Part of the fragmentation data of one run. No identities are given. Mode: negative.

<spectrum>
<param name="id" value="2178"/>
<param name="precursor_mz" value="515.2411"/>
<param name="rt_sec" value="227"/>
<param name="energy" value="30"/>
<masses>135.0447 137.0239 155.0346 161.0241 173.0453 179.0348 191.0560 335.0773 353.0883</masses>
<heights>25 2 6 11 60 95 100 7 25</heights>
</spectrum>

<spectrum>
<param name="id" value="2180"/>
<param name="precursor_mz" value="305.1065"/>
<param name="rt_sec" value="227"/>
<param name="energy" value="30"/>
<masses>305.1062</masses>
<heights>100</heights>
</spectrum>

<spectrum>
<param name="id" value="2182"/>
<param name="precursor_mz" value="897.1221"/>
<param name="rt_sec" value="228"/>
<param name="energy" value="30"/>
<masses>301.0356 301.1354 301.1489 380.9928 381.1098</masses>
<heights>93 3 2 100 2</heights>
</spectrum>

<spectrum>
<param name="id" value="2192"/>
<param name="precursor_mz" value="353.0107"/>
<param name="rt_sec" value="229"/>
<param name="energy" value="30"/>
<masses>111.0454 127.0397 134.0367 135.0449 161.0236 173.0461 179.0346 191.0560</masses>
<heights>4 5 8 61 4 6 24 100</heights>
</spectrum>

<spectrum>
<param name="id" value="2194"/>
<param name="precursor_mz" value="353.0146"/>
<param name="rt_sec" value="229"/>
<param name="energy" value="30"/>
<masses>127.0397 134.0373 135.0448 135.1147 155.0363 161.0236 173.0451 179.0351 191.0089 191.0560</masses>
<heights>5 10 99 4 4 5 12 32 3 100</heights>
</spectrum>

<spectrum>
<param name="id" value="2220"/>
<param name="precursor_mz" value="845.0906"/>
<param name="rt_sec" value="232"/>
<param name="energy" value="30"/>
<masses>301.0359 301.1581 380.9924 515.1199 516.1228</masses>
<heights>100 2 80 19 8</heights>
</spectrum>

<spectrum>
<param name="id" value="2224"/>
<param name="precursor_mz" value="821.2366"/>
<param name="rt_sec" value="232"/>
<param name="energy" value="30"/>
<masses>305.0697 305.1068 305.2036 515.1208</masses>
<heights>7 100 3 4</heights>
</spectrum>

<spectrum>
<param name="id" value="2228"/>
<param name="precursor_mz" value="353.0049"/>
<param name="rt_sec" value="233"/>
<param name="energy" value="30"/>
<masses>109.0283 127.0405 134.0377 135.0452 161.0232 173.0455 179.0346 191.0562</masses>
<heights>5 4 2 76 5 25 28 100</heights>
</spectrum>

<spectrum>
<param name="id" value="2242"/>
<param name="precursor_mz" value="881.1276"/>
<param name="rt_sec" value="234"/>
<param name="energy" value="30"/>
<masses>284.9746 285.0405 301.0384 364.9984 365.1128 515.1229 516.1229</masses>
<heights>3 25 3 100 2 7 2</heights>
</spectrum>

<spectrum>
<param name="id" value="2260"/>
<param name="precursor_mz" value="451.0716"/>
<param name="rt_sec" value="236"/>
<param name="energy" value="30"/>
<masses>309.0728 326.0800 341.1026 353.1000 451.0701</masses>
<heights>45 51 100 87 40</heights>
</spectrum>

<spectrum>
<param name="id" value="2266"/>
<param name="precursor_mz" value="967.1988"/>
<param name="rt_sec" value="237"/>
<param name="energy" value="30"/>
<masses>451.0712 451.2051 515.1161</masses>
<heights>100 2 3</heights>
</spectrum>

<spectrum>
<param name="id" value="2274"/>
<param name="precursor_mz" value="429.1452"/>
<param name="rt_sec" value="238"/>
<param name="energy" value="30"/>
<masses>267.0884 309.1018 339.1122 369.1229 429.1432</masses>
<heights>27 100 23 76 48</heights>
</spectrum>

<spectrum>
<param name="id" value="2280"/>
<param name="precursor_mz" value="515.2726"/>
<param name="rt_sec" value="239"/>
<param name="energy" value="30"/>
<masses>135.0447 137.0240 155.0345 161.0242 173.0452 173.1220 179.0347 191.0560 335.0768 353.0878</masses>
<heights>23 2 5 6 91 3 100 88 3 34</heights>
</spectrum>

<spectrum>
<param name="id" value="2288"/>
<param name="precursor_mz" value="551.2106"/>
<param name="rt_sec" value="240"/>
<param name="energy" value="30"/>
<masses>135.0464 161.0253 162.0263 173.0450 179.0343 191.0539 205.0868 296.1034 311.1279 326.1178 341.1398 353.0884 388.1714 389.1742 397.1301 505.2064</masses>
<heights>4 27 9 20 13 15 10 10 19 10 100 23 15 23 4 14</heights>
</spectrum>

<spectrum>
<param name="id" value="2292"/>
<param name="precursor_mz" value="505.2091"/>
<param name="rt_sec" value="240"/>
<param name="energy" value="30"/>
<masses>101.0222 161.0256 173.0450 205.0846 271.0258 296.1060 300.0279 301.0347 311.1302 341.1391</masses>
<heights>17 10 15 15 31 27 100 26 32 56</heights>
</spectrum>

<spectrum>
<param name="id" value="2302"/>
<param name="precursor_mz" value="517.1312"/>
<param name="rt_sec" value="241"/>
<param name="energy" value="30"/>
<masses>133.0292 135.0449 161.0241 161.0988 173.0449 174.0478 175.0497 179.0347 180.0377 181.0392 191.0557 192.0593 193.0603 354.0917 355.0945 431.1395 473.1467</masses>
<heights>6 11 100 5 17 5 5 21 10 5 13 8 9 4 8 2 12</heights>
</spectrum>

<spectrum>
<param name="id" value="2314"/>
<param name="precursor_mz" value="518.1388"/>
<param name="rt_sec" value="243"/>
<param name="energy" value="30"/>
<masses>133.0294 134.0345 135.0444 136.0479 161.0238 162.0272 173.0462 174.0495 175.0482 176.0533 179.0350 180.0376 181.0384 191.0589 432.1389 474.1498</masses>
<heights>10 9 8 5 100 54 5 4 4 2 13 8 3 4 7 25</heights>
</spectrum>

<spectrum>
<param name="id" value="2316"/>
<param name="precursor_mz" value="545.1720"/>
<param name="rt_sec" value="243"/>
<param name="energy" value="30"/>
<masses>113.0240 135.0444 161.0240 173.0438 179.0356 191.0580 295.1224 365.1266 383.1386 457.1565 545.1694</masses>
<heights>4 3 23 5 5 4 4 6 100 3 11</heights>
</spectrum>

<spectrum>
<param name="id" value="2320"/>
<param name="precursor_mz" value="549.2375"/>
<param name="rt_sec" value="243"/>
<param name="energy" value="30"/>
<masses>113.0241 133.0300 135.0465 161.0242 179.0340 191.0539 207.1021 300.0270 323.0779 371.2062 387.1330 387.1661 469.2095 503.2506 511.2210 549.2333</masses>
<heights>4 4 2 100 19 3 3 5 3 8 9 49 5 15 2 33</heights>
</spectrum>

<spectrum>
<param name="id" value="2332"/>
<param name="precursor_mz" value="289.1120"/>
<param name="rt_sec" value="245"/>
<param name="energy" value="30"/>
<masses>289.1112</masses>
<heights>100</heights>
</spectrum>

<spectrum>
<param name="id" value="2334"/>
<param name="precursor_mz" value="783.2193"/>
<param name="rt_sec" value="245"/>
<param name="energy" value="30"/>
<masses>266.9265 266.9456 266.9658 267.0934 267.1570 267.1794 267.3063 267.3259 267.7075 267.7310 267.8784 267.8987 267.9217 268.0898 289.1111</masses>
<heights>4 2 3 100 3 3 3 3 3 4 4 3 3 3 3</heights>
</spectrum>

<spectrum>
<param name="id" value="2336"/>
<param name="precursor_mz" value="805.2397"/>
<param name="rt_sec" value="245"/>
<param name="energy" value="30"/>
<masses>287.0999 289.0739 289.1117 289.2022</masses>
<heights>3 9 100 2</heights>
</spectrum>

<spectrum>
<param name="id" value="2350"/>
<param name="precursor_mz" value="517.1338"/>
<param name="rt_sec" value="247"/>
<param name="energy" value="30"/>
<masses>133.0294 135.0452 161.0243 161.0966 173.0449 174.0490 179.0347 180.0368 181.0390 191.0557 192.0588 193.0617 355.0925 431.1309 473.1485</masses>
<heights>12 12 100 3 11 4 15 4 3 10 7 4 3 3 18</heights>
</spectrum>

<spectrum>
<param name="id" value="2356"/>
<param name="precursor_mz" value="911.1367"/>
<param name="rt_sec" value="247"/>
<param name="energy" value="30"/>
<masses>315.0512 395.0076</masses>
<heights>74 100</heights>
</spectrum>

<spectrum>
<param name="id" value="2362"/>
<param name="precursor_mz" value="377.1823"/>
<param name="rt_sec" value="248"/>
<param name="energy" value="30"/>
<masses>350.6873</masses>
<heights>100</heights>
</spectrum>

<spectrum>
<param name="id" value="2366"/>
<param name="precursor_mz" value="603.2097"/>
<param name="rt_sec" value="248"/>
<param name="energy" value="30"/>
<masses>155.0337 161.0235 173.0453 179.0352 187.1342 191.0551 223.1335 267.0918 267.1228 361.1877 361.2890 395.1396 423.1343 441.1449 441.1776 523.2192 557.1690 585.1669</masses>
<heights>3 3 100 3 13 14 13 8 9 82 4 3 15 28 28 3 5 4</heights>
</spectrum>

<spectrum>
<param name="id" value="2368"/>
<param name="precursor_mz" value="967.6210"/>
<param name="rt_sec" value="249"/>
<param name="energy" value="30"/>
<masses>289.1115 289.2074 967.6143</masses>
<heights>100 4 3</heights>
</spectrum>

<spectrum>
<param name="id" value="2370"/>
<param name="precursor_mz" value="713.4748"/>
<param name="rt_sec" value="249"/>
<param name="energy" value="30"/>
<masses>289.1116 677.4990 713.4756</masses>
<heights>4 5 100</heights>
</spectrum>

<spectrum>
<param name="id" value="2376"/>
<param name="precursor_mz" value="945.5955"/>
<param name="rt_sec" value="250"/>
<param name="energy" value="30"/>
<masses>266.9262 266.9455 266.9653 267.0911 267.1566 267.1797 267.2142 267.3060 267.3264 267.7063 267.7306 289.1133</masses>
<heights>4 3 3 100 4 4 4 4 2 3 4 4</heights>
</spectrum>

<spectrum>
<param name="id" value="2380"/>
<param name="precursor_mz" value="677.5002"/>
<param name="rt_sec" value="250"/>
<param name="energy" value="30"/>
<masses>161.0247 173.0450 225.1641 289.1143 353.0874 451.3319 515.1194 677.4998</masses>
<heights>6 7 4 14 11 9 11 100</heights>
</spectrum>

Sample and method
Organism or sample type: Ipomoea batatas
MS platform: Shimadzu LCMS-9030
Extract: 80% methanol
Material: leaves
Method: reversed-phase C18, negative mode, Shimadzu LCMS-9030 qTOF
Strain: Blesbok
Sample: sample source: leaves Biological Replication; number: 4
Study: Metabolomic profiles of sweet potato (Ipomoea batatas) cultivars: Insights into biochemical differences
